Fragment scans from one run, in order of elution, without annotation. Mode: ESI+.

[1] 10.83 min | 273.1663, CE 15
Peak m/z  abundance
144.1047  451
145.0627  638
150.9474  999
165.0670  483
233.1890  483
243.0997  870

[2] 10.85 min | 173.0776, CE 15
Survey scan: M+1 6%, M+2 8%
Peak m/z  abundance
100.9925  571
115.8658  606
120.9964  785
121.0282  571
128.8391  678
132.1167  642
134.1011  999
151.0297  816
157.1947  606
159.0901  678

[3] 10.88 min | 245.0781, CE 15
Peak m/z  abundance
122.0586  370
124.0858  999
132.0458  322
147.1005  226
161.0838  336
163.0649  434
174.0594  483
176.0830  290
186.1290  256

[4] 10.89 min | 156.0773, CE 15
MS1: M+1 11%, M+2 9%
Peak m/z  abundance
143.0742  999

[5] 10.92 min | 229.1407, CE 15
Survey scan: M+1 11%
Peak m/z  abundance
110.0843  540
112.9217  333
118.0533  324
171.0705  299
188.9876  416
190.0949  291
190.8640  283
207.0636  274
229.1376  839
229.1444  999

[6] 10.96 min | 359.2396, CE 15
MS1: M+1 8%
Peak m/z  abundance
193.7828  91
194.8723  240
247.0657  331
356.7424  240
359.2361  999

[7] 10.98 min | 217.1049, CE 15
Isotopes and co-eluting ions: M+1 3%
Peak m/z  abundance
109.9064  531
117.0699  999
120.0826  808
121.0709  573
135.0996  510
142.0042  617
149.8528  659
175.0760  999
195.8739  701
201.7986  489

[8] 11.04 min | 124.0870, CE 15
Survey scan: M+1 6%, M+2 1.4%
Peak m/z  abundance
109.0759  312
124.0892  999

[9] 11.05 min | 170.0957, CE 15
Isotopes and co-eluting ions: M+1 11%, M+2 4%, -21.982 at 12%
Peak m/z  abundance
119.0186  899
145.0863  633
155.0695  999
168.0799  599
170.0985  699

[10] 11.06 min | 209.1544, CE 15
Peak m/z  abundance
121.0665  245
124.0837  245
149.1330  277
151.0780  391
153.0927  293
163.0760  424
170.0953  538
179.1074  782
209.1510  999
209.1574  480

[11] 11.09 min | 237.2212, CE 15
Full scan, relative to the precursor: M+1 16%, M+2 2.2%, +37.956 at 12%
Peak m/z  abundance
156.0695  974
161.9976  549
176.2157  974
178.1214  999
196.2121  500
197.9241  570
206.9696  624
207.1364  549
221.8660  649
222.1056  575

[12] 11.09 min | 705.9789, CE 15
Peak m/z  abundance
187.9224  348
285.2174  400
332.8303  408
349.4300  417
399.7927  999
410.2240  339
492.7530  391
527.7082  495
608.3787  382
655.9287  608

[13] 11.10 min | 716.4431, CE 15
Peak m/z  abundance
182.8086  218
241.0844  177
422.4821  177
453.3691  156
477.5333  197
486.5073  177
504.8915  234
521.4796  187
689.6655  177
716.4460  999

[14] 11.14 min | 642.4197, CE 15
Peak m/z  abundance
198.1153  258
214.2164  251
215.2618  210
304.6923  176
325.0813  191
381.1010  213
404.6926  210
418.4286  314
474.4472  217
642.4266  999

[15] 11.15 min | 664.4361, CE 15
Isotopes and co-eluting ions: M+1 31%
Peak m/z  abundance
294.7995  284
296.2963  301
337.0393  284
361.3645  409
382.3486  317
386.2320  301
435.2699  284
484.8191  284
617.5547  292
664.4366  999

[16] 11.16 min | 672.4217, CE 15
Peak m/z  abundance
217.0564  538
255.2255  788
264.1962  999
265.2759  653
273.9351  711
344.9153  788
379.3263  596
436.2875  615
450.0741  634
624.3805  615

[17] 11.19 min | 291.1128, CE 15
Peak m/z  abundance
115.0046  571
165.0606  856
165.0927  619
177.1466  833
187.0653  975
188.0692  523
188.1458  999
192.9653  595
261.0677  690
277.1057  404

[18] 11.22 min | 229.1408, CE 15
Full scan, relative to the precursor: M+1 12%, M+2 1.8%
Peak m/z  abundance
104.0858  166
108.0375  119
133.8380  119
155.0888  170
161.1198  115
170.0517  149
181.8418  140
187.1346  123
201.8728  119
229.1416  999

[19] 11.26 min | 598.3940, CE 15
Peak m/z  abundance
158.9645  563
168.9640  538
191.0303  563
226.9556  665
340.0386  487
351.0814  487
407.6726  717
425.2562  999
550.8109  666
585.2564  768

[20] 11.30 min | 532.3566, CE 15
Peak m/z  abundance
182.9606  276
252.0571  298
309.7074  383
325.0470  234
406.4670  999
420.2197  266
428.3940  223
516.7422  276
521.0884  213
532.3591  744

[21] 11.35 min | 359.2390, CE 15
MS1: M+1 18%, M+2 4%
Peak m/z  abundance
126.1624  622
240.8781  754
277.0480  679
305.8060  679
305.8622  773
313.8048  659
322.8462  829
329.2614  999
341.1610  659
359.2380  789

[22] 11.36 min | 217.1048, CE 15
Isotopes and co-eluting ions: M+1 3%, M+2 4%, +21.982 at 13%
Peak m/z  abundance
136.1809  471
137.0610  999
149.0609  530
177.0969  824
186.0181  442
192.1075  972
194.0235  677
205.7894  854

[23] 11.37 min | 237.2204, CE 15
Peak m/z  abundance
108.8547  999
120.0513  749
124.0499  746
124.0539  841
125.0968  535
134.9607  739
139.0768  642
156.0766  785
188.2073  678
194.1027  963

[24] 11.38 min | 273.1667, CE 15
Peak m/z  abundance
131.8658  878
154.9315  454
158.0697  817
187.1884  454
205.1252  545
223.0417  999
273.1657  661

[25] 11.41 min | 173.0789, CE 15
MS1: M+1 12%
Peak m/z  abundance
111.9386  508
117.0561  999
131.0205  377
134.0726  295
139.0563  540
144.0800  390
147.1949  606
155.1378  442
157.0854  311
169.9967  524

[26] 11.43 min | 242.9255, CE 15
Peak m/z  abundance
108.0661  325
125.0617  620
137.1075  651
146.0696  558
147.1174  720
183.0788  999
188.0217  604
230.7962  534

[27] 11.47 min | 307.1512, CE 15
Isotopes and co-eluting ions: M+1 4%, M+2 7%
Peak m/z  abundance
108.0462  614
133.9014  101
156.0775  999
173.0590  134
179.0933  108
181.0514  112
190.1643  111
218.0232  139
245.1024  345
303.7079  113

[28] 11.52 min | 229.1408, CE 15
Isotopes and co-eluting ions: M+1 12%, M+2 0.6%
Peak m/z  abundance
121.1447  267
122.9854  197
144.0794  267
151.0383  197
154.1795  542
157.0489  274
182.9675  211
186.9926  197
210.1353  218
229.1411  999

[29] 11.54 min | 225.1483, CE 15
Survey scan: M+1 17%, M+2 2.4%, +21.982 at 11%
Peak m/z  abundance
101.1168  134
145.0339  142
147.1163  131
152.0467  123
154.0611  152
167.0713  142
195.0997  479
195.1058  181
210.1238  116
225.1458  999

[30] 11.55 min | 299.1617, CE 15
Peak m/z  abundance
121.0662  434
123.0810  422
167.0664  466
248.8981  977
257.1070  355
258.8976  999
279.3476  422
280.1658  621

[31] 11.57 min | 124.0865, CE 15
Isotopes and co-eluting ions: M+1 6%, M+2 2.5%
Peak m/z  abundance
104.9777  454
124.0869  999

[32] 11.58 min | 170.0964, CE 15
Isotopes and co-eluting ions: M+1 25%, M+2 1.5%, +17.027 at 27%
Peak m/z  abundance
152.0613  753
155.0694  180
155.0739  999
156.0668  515
157.0883  277
167.0124  634
170.0931  694

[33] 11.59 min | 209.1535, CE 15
Peak m/z  abundance
111.0824  864
119.0857  999
130.9486  666
179.1063  952

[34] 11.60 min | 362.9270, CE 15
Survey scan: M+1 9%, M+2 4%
Peak m/z  abundance
172.0159  441
220.0938  676
229.1572  881
233.2620  470
258.2365  441
278.1799  676
296.7722  470
311.0784  735
343.6828  999
358.7397  646

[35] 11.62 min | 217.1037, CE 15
Peak m/z  abundance
113.8981  356
127.1403  436
132.0024  999
146.0990  276
168.9436  253
175.0059  287
175.0984  368
189.8452  494
203.9279  344
206.8106  310

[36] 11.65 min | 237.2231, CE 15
Peak m/z  abundance
105.1203  869
109.0231  999
109.0623  477
118.9186  407
134.9911  277
152.0435  500
172.1166  296
197.1039  425
229.8980  351

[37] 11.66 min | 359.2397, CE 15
Peak m/z  abundance
138.1402  300
155.8538  287
158.9661  628
172.0406  232
191.8937  492
217.9994  819
245.1210  287
256.2210  779
321.2109  314
359.2383  999

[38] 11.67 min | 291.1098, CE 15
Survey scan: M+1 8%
Peak m/z  abundance
174.0531  411
188.0707  441
195.0341  970
204.1370  617
205.0742  558
243.0909  999
244.9980  852
245.1006  617
251.0491  558
253.0715  617

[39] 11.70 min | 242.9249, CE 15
Peak m/z  abundance
101.0750  509
116.8519  600
119.0736  872
123.9103  708
133.1019  999
146.9813  600
171.8231  545
186.7921  672
209.0437  563
213.9032  563

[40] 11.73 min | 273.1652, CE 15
Peak m/z  abundance
121.1031  272
140.0605  599
150.9492  272
176.1387  345
199.0670  999
219.2245  291
229.1232  345
259.1383  818
263.1959  981
273.1690  345

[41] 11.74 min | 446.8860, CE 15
Peak m/z  abundance
104.9994  666
176.9455  636
226.9584  999
236.9811  726
284.1213  484
328.0835  696
347.1517  454
377.3345  454
400.9693  484
410.9980  787

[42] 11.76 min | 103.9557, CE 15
Peak m/z  abundance
101.1572  999

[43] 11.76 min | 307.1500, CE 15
Peak m/z  abundance
108.0433  211
127.0483  170
154.0611  294
156.0758  999
166.0845  109
173.0582  242
173.0818  130
195.8206  99
230.0778  102
245.1017  266

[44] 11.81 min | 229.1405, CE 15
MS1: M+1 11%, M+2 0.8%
Peak m/z  abundance
106.0646  259
120.0798  294
132.0816  294
137.0859  294
149.1075  243
151.0397  659
152.0439  999
158.0904  341
161.0825  271
175.0984  447

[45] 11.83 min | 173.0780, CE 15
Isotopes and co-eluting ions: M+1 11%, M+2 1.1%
Peak m/z  abundance
128.0613  999
135.0222  571

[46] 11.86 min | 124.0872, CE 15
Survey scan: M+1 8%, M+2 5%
Peak m/z  abundance
124.0883  999

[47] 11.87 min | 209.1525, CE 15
Peak m/z  abundance
109.0669  373
122.1024  370
150.0752  492
179.1078  239
181.0861  358
193.1262  313
194.0715  999
194.1270  267
196.1114  522
201.8422  385

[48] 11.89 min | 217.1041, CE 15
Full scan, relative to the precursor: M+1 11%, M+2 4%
Peak m/z  abundance
106.0662  528
110.1086  528
145.0311  603
152.9971  942
158.0737  716
159.2051  565
161.1083  999
179.2058  547
186.1174  698
189.7910  528

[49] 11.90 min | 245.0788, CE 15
Peak m/z  abundance
121.9189  881
135.0166  558
173.0597  764
178.8896  558
196.1227  646
197.8952  999
204.0865  764
217.0731  617
231.9454  470

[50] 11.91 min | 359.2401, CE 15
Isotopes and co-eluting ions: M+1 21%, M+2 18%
Peak m/z  abundance
115.1383  828
117.0055  701
145.0759  999
179.9854  404
195.0323  404
224.0266  383
226.8403  574
319.2587  361
348.3288  743
355.7810  553

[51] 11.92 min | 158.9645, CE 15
Peak m/z  abundance
138.4948  999
138.6737  470
147.4543  441
157.0848  668
157.0892  267

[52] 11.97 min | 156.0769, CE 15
Peak m/z  abundance
105.1144  361
105.8655  552
122.0828  319
136.0901  595
142.0664  510
143.0716  531
156.0749  999

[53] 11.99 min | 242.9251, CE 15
Peak m/z  abundance
121.0770  999
124.0880  622
136.1794  264
137.1258  490
173.0561  302
211.0424  528
212.0495  283
225.0448  961
241.0478  283

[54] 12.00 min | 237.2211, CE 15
Peak m/z  abundance
124.0508  452
131.0858  547
137.0612  452
142.0908  452
163.0751  690
169.0797  785
184.1130  428
185.1162  999
207.0175  809
237.2183  476

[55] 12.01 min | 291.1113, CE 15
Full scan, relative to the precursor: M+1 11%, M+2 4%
Peak m/z  abundance
141.0722  579
174.0011  999
196.1728  500
211.0327  473
217.0434  500
231.0899  736
238.1520  552
245.1108  789
249.0346  552
249.0993  473

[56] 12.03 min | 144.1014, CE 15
Peak m/z  abundance
107.9475  472
108.8694  500
121.0724  999
127.1002  805
129.9952  527
131.0728  416
139.8768  444
140.8188  527

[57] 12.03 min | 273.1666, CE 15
Peak m/z  abundance
102.9756  969
123.0558  524
149.0587  500
159.0780  500
176.0382  524
210.8455  575
212.0338  599
246.2582  649
248.2309  749
250.7882  999

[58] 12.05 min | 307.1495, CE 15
Peak m/z  abundance
103.0839  81
108.0440  518
108.0488  225
154.0590  128
155.0684  223
156.0133  105
156.0760  999
156.0799  351
173.0574  251
230.0780  107

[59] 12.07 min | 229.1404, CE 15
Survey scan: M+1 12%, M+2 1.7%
Peak m/z  abundance
127.1571  202
136.0034  196
138.1373  189
149.0913  170
163.0455  150
182.1840  366
201.1007  255
201.1517  307
217.8739  196
229.1418  999

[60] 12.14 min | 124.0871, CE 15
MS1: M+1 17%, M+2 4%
Peak m/z  abundance
100.0532  999
105.0544  970
105.1059  500
107.8899  617
111.0368  470
111.9391  999
118.0099  441
124.0834  764

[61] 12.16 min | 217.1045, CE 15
Peak m/z  abundance
118.0670  396
121.0635  396
126.8702  517
126.9340  568
135.1002  360
149.0602  999
157.1460  327
202.0503  810
205.0915  413
205.1234  310

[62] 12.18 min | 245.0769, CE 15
Peak m/z  abundance
107.0595  500
119.0835  535
134.0496  714
144.0567  678
145.0653  993
159.1178  785
160.9878  535
185.1109  999
187.1130  500
242.1069  785

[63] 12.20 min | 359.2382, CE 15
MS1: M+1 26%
Peak m/z  abundance
140.0974  288
189.7933  256
221.7533  328
229.8789  264
252.1477  352
273.1485  280
310.0346  703
316.0223  336
333.1986  264
359.2367  999

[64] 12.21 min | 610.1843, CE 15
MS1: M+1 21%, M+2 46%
Peak m/z  abundance
221.0789  213
266.0354  223
267.0001  999
281.0493  542
355.0679  778
356.0708  260
357.0686  308
400.9805  393
415.0647  218
473.9713  298

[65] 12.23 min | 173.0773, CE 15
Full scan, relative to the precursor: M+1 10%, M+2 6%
Peak m/z  abundance
101.8565  374
119.0726  490
129.1427  905
132.1219  471
133.0022  434
149.0250  999
151.0219  698
164.1993  942
168.1329  358
170.8601  339

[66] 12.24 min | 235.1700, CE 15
Peak m/z  abundance
107.0855  528
111.0454  376
135.0173  765
139.0535  999
179.1060  531
188.0221  404
205.0715  489

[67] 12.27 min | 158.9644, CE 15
Peak m/z  abundance
120.0639  327
122.0747  999
130.0828  655
149.9787  310

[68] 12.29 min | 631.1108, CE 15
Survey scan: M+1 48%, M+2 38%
Peak m/z  abundance
187.8537  331
326.8857  323
352.8836  415
385.9014  315
438.1991  331
448.9363  346
452.7275  469
481.7908  531
509.8422  507
631.1074  999

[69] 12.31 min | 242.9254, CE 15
Peak m/z  abundance
130.0685  696
144.0562  999
149.0234  424
210.8018  605
215.0843  666

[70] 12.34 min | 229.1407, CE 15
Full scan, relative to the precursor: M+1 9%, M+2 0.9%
Peak m/z  abundance
104.8762  140
116.0499  115
134.0868  149
154.8442  110
167.8326  229
173.0726  183
209.8009  255
211.9800  123
213.2438  132
229.1436  999

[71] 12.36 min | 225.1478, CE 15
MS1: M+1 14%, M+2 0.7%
Peak m/z  abundance
102.0341  382
118.0648  143
121.0645  448
122.1071  215
149.0956  490
177.0932  359
194.9652  185
195.1002  235
210.1229  347
225.1470  999

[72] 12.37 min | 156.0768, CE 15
Peak m/z  abundance
113.1069  999

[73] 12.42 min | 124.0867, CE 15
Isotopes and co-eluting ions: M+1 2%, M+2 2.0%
Peak m/z  abundance
124.0868  999

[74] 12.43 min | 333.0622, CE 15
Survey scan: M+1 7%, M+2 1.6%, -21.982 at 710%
Peak m/z  abundance
136.9972  999
172.9562  709
240.0727  713
247.9669  535
260.0657  747
307.1759  642
333.0573  535

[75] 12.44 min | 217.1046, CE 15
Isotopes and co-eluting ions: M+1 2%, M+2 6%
Peak m/z  abundance
102.9778  575
107.0849  878
134.0959  848
135.0432  999
146.0651  636
159.0469  454
162.0371  575
170.0793  575

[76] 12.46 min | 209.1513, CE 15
Peak m/z  abundance
105.0693  951
112.0807  391
123.1138  648
124.0522  652
142.0361  999
181.0968  586
183.0972  363
209.1509  391

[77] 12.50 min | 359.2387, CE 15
Peak m/z  abundance
197.0437  586
213.0248  999
213.1026  655
224.0264  551
264.1431  517
315.1833  620

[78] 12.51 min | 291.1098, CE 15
Peak m/z  abundance
129.0225  504
156.0420  271
163.0191  288
166.1943  508
187.0640  999
191.9713  339
195.0352  508
209.1092  491
231.1569  356
251.1386  322

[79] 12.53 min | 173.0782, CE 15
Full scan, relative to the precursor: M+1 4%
Peak m/z  abundance
116.0246  531
119.8703  829
120.0797  808
121.1622  914
130.0174  634
131.9712  489
133.0755  677
143.0860  744
162.0714  999
170.8319  701

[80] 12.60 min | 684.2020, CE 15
Peak m/z  abundance
174.9368  158
207.0319  626
221.0830  222
334.0353  148
341.0196  999
352.3271  169
355.0690  191
429.0833  292
430.0835  147
430.0912  166

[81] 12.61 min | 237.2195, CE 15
Peak m/z  abundance
140.9204  678
179.8117  353
199.0614  999
214.0177  642

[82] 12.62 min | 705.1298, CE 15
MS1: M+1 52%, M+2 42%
Peak m/z  abundance
240.9507  658
367.0073  536
407.9687  999
415.6920  463
426.4876  560
458.0302  633
547.1137  706
627.7399  609
651.9120  487
658.4725  560

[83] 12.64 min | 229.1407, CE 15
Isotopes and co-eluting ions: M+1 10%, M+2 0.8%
Peak m/z  abundance
100.9045  464
102.0705  569
102.1379  336
113.0418  336
114.8686  256
123.0772  312
126.9776  272
158.0995  256
192.8378  256
229.1400  999

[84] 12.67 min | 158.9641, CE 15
Peak m/z  abundance
118.0630  366
122.0811  707
124.8787  999
148.8712  341

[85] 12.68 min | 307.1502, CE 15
Peak m/z  abundance
108.0413  159
108.0482  127
136.1029  96
154.0638  127
156.0759  999
218.0208  117
243.0578  88
245.1032  157
266.8096  96
307.1527  114

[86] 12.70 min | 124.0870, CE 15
Peak m/z  abundance
100.2890  451
103.7011  751
103.7066  501
104.1786  306
113.7727  628
116.1747  403
117.6256  267
119.6695  306
120.6659  628
124.0855  999

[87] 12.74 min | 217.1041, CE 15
Peak m/z  abundance
134.0726  333
135.0907  439
143.0138  288
143.0800  288
156.0985  999
161.0864  345
169.0433  439
176.0451  333
191.8042  681
205.9332  515

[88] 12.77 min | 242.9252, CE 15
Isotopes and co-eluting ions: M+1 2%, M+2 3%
Peak m/z  abundance
111.0154  474
175.8989  762
200.0791  508
201.1949  999
205.9551  474
206.1867  525
219.0446  948
228.2594  694
232.1261  525
234.8011  542

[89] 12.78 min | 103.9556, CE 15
Peak m/z  abundance
101.5699  999

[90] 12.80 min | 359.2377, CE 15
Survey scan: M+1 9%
Peak m/z  abundance
146.9793  156
150.1117  259
165.9154  156
268.7474  214
283.8696  169
318.2070  175
327.9809  162
337.3162  279
348.9100  182
359.2342  999

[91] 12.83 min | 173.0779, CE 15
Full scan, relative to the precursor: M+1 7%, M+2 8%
Peak m/z  abundance
118.0506  394
129.8959  526
145.0757  789
155.8805  526
158.0938  999

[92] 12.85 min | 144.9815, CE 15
Peak m/z  abundance
105.9554  999
131.0596  652

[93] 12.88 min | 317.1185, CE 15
Peak m/z  abundance
102.9618  999
147.1022  475
195.0686  549
216.1157  350
293.0695  350
298.2582  549
301.1683  375
312.0811  500

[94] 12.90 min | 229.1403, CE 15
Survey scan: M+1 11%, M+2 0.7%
Peak m/z  abundance
121.0685  160
140.8561  325
149.0832  112
151.8466  116
153.0481  175
157.0454  189
157.0744  116
165.8451  126
226.7554  116
229.1396  999

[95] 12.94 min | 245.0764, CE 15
Peak m/z  abundance
116.0605  999
124.0608  526
133.0884  500
158.1734  710
191.0001  946
216.1366  546
232.1374  524
233.1567  447

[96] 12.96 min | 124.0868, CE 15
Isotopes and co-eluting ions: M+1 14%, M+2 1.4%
Peak m/z  abundance
124.0785  633
124.0873  999

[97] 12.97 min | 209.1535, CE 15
Peak m/z  abundance
123.1162  352
162.9649  239
163.0721  239
167.0709  394
179.1090  408
184.0329  323
193.1227  699
195.1573  338
197.0241  281
209.1514  999

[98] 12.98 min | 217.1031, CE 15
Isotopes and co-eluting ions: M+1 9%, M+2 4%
Peak m/z  abundance
118.0690  999
118.9881  589
119.0472  475
121.0654  377
155.0717  457
161.0920  459
217.1015  606

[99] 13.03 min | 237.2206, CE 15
Peak m/z  abundance
135.0786  839
180.1108  799
210.9109  999

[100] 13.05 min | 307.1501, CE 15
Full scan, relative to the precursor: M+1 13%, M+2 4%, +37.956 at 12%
Peak m/z  abundance
108.0442  177
126.0670  66
127.0535  120
154.0579  162
156.0099  79
156.0772  999
173.0549  100
181.0564  98
218.0241  177
307.1524  87

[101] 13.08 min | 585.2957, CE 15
Peak m/z  abundance
148.8624  700
188.1218  649
199.0309  558
340.2393  597
478.1589  649
479.3778  700
538.7624  675
569.3579  688
574.3523  597
585.2998  999

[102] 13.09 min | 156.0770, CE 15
Peak m/z  abundance
144.3525  999
144.9206  915

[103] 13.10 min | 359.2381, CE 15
Peak m/z  abundance
186.1262  142
207.2039  170
213.9973  275
279.8951  189
284.8819  445
321.1851  388
342.1006  587
359.2394  999

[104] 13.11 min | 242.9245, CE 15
Peak m/z  abundance
114.0363  666
167.7968  999
169.8004  389
184.0993  416
196.1272  555
210.2588  416

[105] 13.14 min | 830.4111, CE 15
Peak m/z  abundance
339.8324  330
425.5143  316
428.4185  522
439.5254  378
450.4700  323
483.3332  439
558.8310  316
572.5751  336
641.9434  378
830.4058  999

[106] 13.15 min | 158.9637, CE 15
Peak m/z  abundance
107.9603  707
115.1270  390
116.0519  755
123.9992  731
126.8877  341
131.0485  585
146.0949  682
148.0736  999

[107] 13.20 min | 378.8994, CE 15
Peak m/z  abundance
139.8565  999
225.1169  490
235.0406  302
252.1036  528
297.1973  377
364.0932  377

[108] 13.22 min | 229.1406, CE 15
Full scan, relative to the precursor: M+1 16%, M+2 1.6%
Peak m/z  abundance
100.0980  743
110.9926  796
148.0903  999
158.0954  650
163.0904  889
174.8410  518
185.1023  730
191.0092  490
201.0524  478
229.1372  961

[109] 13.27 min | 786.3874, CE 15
Peak m/z  abundance
106.9508  436
226.9523  218
249.9969  209
378.9022  253
398.4104  257
657.8430  260
743.2113  247
749.4360  214
760.7612  234
786.3912  999

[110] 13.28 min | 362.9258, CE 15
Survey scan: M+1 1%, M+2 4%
Peak m/z  abundance
147.8944  264
149.0987  999
192.9781  358
279.2643  547
284.7767  415
290.7975  565
296.2776  565
316.1923  377
322.1771  641
360.0853  490

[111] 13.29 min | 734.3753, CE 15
Peak m/z  abundance
122.9234  353
157.8813  154
218.9479  132
243.9421  176
291.2724  129
327.9053  239
379.3636  132
631.7936  243
685.4141  141
734.3805  999

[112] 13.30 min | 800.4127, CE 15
Peak m/z  abundance
106.9485  149
242.9249  196
566.8915  148
582.8613  128
670.4963  157
706.4180  135
734.3704  199
734.8693  221
750.9478  185
800.4097  999

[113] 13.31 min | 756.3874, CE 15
Peak m/z  abundance
280.8366  153
280.9648  124
362.1505  157
477.9988  124
496.5374  104
512.4985  108
692.0457  147
727.7844  131
756.3774  571
756.3939  999

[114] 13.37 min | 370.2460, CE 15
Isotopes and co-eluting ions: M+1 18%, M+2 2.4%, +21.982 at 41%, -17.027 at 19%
Peak m/z  abundance
124.0865  634
173.9345  999
244.8639  606
268.2663  737
272.8114  508
272.8500  655
277.7975  524
277.9870  688
311.0847  672
312.2050  639

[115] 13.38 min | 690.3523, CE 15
Peak m/z  abundance
217.9302  430
223.0446  531
272.0718  822
396.7310  607
444.2563  784
464.5320  999
469.9544  493
479.1369  607
638.9219  645
688.7023  531

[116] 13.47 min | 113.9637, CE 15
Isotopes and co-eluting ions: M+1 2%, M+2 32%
Peak m/z  abundance
101.5233  999
102.2042  470
102.7931  764
103.1686  646
105.9510  700
111.6942  940

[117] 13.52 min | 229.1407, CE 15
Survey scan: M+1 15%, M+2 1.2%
Peak m/z  abundance
100.9582  403
107.9308  345
128.0623  999
139.0453  263
145.9125  263
149.9399  280
152.0144  386
174.1303  421
199.1590  543
229.1392  561

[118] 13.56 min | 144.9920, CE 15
Peak m/z  abundance
111.4641  999
127.4173  749

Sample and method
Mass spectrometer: Waters SYNAPT G2-S
